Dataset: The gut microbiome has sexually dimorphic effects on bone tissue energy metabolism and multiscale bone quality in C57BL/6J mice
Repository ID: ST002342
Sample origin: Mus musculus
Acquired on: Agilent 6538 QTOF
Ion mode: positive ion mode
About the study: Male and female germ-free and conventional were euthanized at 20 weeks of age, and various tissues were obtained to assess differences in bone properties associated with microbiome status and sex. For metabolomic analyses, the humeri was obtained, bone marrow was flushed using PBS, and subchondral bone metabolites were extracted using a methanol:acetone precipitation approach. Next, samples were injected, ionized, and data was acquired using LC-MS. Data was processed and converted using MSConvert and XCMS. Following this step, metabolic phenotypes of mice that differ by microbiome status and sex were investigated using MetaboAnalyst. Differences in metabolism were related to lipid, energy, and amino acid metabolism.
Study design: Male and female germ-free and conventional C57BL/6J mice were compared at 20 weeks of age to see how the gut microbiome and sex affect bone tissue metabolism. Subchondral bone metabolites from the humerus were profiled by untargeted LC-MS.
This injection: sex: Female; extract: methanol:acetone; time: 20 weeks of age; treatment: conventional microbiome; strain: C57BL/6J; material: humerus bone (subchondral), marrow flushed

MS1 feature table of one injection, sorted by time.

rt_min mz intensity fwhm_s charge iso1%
8.86 226.948 2.1e3 116 - -
8.88 193.972 1.8e3 10 - -
8.92 175.915 5.4e3 158 - -
8.92 217.097 3.5e3 19 - -
8.92 220.860 2.4e3 31 - -
8.92 133.964 1.5e3 14 - -
8.92 195.929 1.4e3 12 - -
8.92 112.987 1.4e3 8 - -
8.92 126.089 1.3e3 10 - -
8.95 571.976 4.7e3 8 - -
8.97 140.919 2.0e3 15 - -
8.97 159.965 1.6e3 57 - -
8.97 124.183 1.5e3 22 - -
8.99 120.964 6.0e3 65 - -
9.01 116.970 2.0e3 65 - -
9.04 204.889 2.9e3 10 - -
9.04 166.128 2.8e3 49 - -
9.04 305.148 1.7e3 12 - -
9.06 125.960 2.0e3 18 - -
9.06 124.253 1.5e3 19 - -
9.08 117.957 1.7e3 26 - -
9.08 121.964 1.3e3 22 - -
9.08 122.141 1.1e3 7 - -
9.11 108.957 5.3e3 187 - -
9.11 152.901 4.4e3 223 - -
9.11 586.649 3.3e3 7 - -
9.11 587.323 2.1e3 8 - -
9.11 102.053 1.7e3 41 - -
9.11 130.998 1.6e3 23 - -
9.13 272.873 1.5e3 7 - -
9.15 172.861 1.7e3 25 - -
9.15 160.947 1.7e3 30 - -
9.20 100.928 2.9e3 27 - -
9.20 139.100 2.6e3 12 - -
9.20 135.923 2.0e3 12 - -
9.20 282.856 1.4e3 22 - -
9.20 124.229 1.2e3 16 - -
9.22 156.074 1.4e3 11 - -
9.22 154.899 1.3e3 10 - -
9.24 280.084 6.0e3 10 - -
